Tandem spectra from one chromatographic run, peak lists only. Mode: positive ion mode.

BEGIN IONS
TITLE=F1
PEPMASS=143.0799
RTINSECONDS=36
84.0811 6
97.9647 4
102.0522 3
113.9637 3
115.0485 11
118.9430 4
126.0133 5
131.9701 5
143.0804 100
END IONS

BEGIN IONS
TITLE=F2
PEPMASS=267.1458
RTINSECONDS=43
99.0422 4
117.0527 9
122.0697 3
136.0631 14
152.0563 100
153.0474 4
216.9870 4
226.9865 3
237.1284 3
267.1443 28
END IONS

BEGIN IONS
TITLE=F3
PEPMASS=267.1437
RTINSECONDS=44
117.0534 11
122.0721 13
123.0790 6
136.0609 9
152.0565 100
153.0441 6
209.1421 5
237.1361 6
239.1532 4
267.1447 32
END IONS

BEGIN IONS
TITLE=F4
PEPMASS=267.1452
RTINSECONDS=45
81.0433 7
135.0294 13
136.0583 8
137.0442 6
152.0559 100
209.1447 4
216.9927 4
237.1371 5
239.1488 10
267.1440 56
END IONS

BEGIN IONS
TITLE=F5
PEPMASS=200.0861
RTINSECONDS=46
102.0533 62
110.0590 26
125.0724 79
128.0666 51
136.0735 44
153.1053 74
158.9574 27
170.0304 26
181.0930 43
200.0852 100
END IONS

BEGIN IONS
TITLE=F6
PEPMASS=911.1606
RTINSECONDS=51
185.0629 8
272.1256 27
273.1302 11
290.1383 100
291.1400 13
323.0479 3
444.0442 3
471.2050 5
478.0279 3
547.5643 4
END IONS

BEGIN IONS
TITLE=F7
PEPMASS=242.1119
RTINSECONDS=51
79.0545 4
126.0102 7
144.0217 13
151.0995 5
166.0963 23
196.1028 6
197.0922 9
212.1040 28
225.0826 5
242.1152 100
END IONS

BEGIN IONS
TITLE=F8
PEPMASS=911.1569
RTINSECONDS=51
185.0581 11
228.1020 7
230.1150 3
254.1176 5
272.1265 51
273.1334 6
290.1376 100
291.1404 14
297.0064 3
670.6668 5
END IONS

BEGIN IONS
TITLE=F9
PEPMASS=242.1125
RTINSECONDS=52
126.0125 29
134.0829 7
154.1072 7
166.0956 20
196.1119 11
212.0975 10
213.1074 11
222.9819 8
225.0842 12
242.1119 100
END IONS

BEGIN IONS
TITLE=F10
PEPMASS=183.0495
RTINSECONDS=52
81.0316 9
97.9693 19
136.0787 31
141.9575 50
159.9658 36
162.0495 8
164.0940 7
165.0370 7
166.0487 56
183.0506 100
END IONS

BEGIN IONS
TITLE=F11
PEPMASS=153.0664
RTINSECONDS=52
126.0705 9
128.0442 4
135.0315 18
136.0363 13
136.0749 5
137.0402 6
145.8234 8
153.0637 100
END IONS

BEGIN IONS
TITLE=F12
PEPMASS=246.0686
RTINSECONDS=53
88.0394 5
125.0036 6
126.0115 100
127.0118 5
128.0066 3
144.0213 13
195.0332 3
198.0322 14
227.0582 15
246.0720 5
END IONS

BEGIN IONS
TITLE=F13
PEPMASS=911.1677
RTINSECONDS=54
152.0542 2
197.0675 3
272.1290 38
273.1312 16
288.1165 3
290.0373 2
290.1380 100
291.1429 24
603.9890 3
709.1750 4
END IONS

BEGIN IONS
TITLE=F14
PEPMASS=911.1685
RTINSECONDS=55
175.0808 4
187.0737 4
199.0735 5
206.1753 3
228.1029 4
272.1277 45
273.1309 6
290.1380 100
291.1418 11
292.1461 4
END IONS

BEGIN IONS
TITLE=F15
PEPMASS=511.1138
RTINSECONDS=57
111.0265 5
137.0452 4
139.0841 5
147.9906 5
188.9962 4
210.9999 4
267.0499 100
268.0128 4
268.0549 13
269.0480 14
END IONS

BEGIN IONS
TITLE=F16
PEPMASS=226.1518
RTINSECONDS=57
125.0471 3
125.0699 13
126.0693 4
153.0670 4
154.0726 4
208.1595 3
209.0464 6
209.1281 77
210.1300 7
226.1540 100
END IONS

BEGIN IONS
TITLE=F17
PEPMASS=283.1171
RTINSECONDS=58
110.0698 9
122.0716 18
123.0798 10
132.0956 10
144.0470 10
152.0543 100
153.0576 21
153.1913 10
211.8403 11
265.1132 14
END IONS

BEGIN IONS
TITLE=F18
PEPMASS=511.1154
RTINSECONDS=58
111.0271 13
147.9946 15
154.8315 6
265.9050 4
267.0516 100
268.0558 12
269.0439 11
369.1764 5
399.0069 3
436.5122 4
END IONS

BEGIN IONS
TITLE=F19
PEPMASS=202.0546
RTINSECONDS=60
125.0224 100
126.0105 8
126.0294 20
155.1115 8
156.0977 14
157.0075 8
184.0562 7
184.0999 9
185.0271 14
200.1087 7
END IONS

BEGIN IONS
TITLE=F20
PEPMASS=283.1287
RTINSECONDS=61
110.0712 14
121.1626 10
122.0714 9
123.0787 55
124.0834 28
144.0518 30
152.0551 100
153.0503 12
154.0987 9
205.1183 9
END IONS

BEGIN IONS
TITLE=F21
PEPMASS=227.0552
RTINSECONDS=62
114.9727 4
122.0740 4
125.0684 14
153.0688 6
154.0736 11
181.1279 16
181.9529 3
209.1278 100
210.1313 12
211.1307 5
END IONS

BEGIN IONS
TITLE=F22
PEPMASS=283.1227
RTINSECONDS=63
110.0721 6
116.1064 6
122.0699 7
123.0425 8
123.0793 10
124.0867 21
144.0474 6
152.0570 100
265.1113 9
283.1216 37
END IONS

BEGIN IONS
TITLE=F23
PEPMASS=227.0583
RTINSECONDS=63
123.1133 6
125.0713 28
153.0628 11
154.0709 16
181.1032 7
209.1292 100
210.1284 13
211.1309 9
213.0427 12
227.0564 15
END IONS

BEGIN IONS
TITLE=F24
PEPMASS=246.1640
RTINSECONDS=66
88.0381 3
99.0004 4
125.0048 5
126.0111 100
127.0103 6
128.0078 2
144.0218 16
195.0361 3
198.0323 13
227.0596 16
END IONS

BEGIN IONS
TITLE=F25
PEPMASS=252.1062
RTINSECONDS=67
86.0960 5
136.0611 99
137.0462 100
171.0935 6
194.0596 5
207.1142 9
209.0724 6
223.1524 9
233.0849 14
252.1077 26
END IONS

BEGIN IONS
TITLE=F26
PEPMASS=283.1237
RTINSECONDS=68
81.0436 12
123.0786 38
124.0863 42
139.0924 19
144.0468 24
152.0554 9
255.1274 11
265.1081 18
266.1158 10
283.1227 100
END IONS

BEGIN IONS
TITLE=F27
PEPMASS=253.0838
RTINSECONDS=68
118.0565 5
136.0629 81
137.0457 100
149.0773 6
160.0061 6
161.0726 8
207.0742 11
208.0057 5
234.9991 5
253.0820 27
END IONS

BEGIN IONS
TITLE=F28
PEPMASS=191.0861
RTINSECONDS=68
81.0447 12
84.9945 12
123.9630 16
128.0527 53
133.0258 11
144.1013 18
167.9729 13
172.0993 13
174.0563 100
191.0850 48
END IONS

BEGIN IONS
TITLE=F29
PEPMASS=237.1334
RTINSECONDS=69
87.0540 11
106.0638 33
107.0682 15
112.0479 5
134.0584 20
151.0869 100
152.0807 5
166.9456 5
195.0415 9
237.1311 11
END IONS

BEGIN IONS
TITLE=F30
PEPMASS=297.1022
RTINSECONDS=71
84.0794 9
122.0704 66
123.0758 10
136.0775 10
166.0911 13
193.0423 10
199.1082 26
250.0496 10
275.1419 9
297.1004 100
END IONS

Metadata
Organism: Homo sapiens
Acquired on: maXis impact HD
Method: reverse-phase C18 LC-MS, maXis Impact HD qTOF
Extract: 90% ethanol-water
Material: stool (fecal swab)
Title: American Gut Phase 1 - Metabolomics
Repository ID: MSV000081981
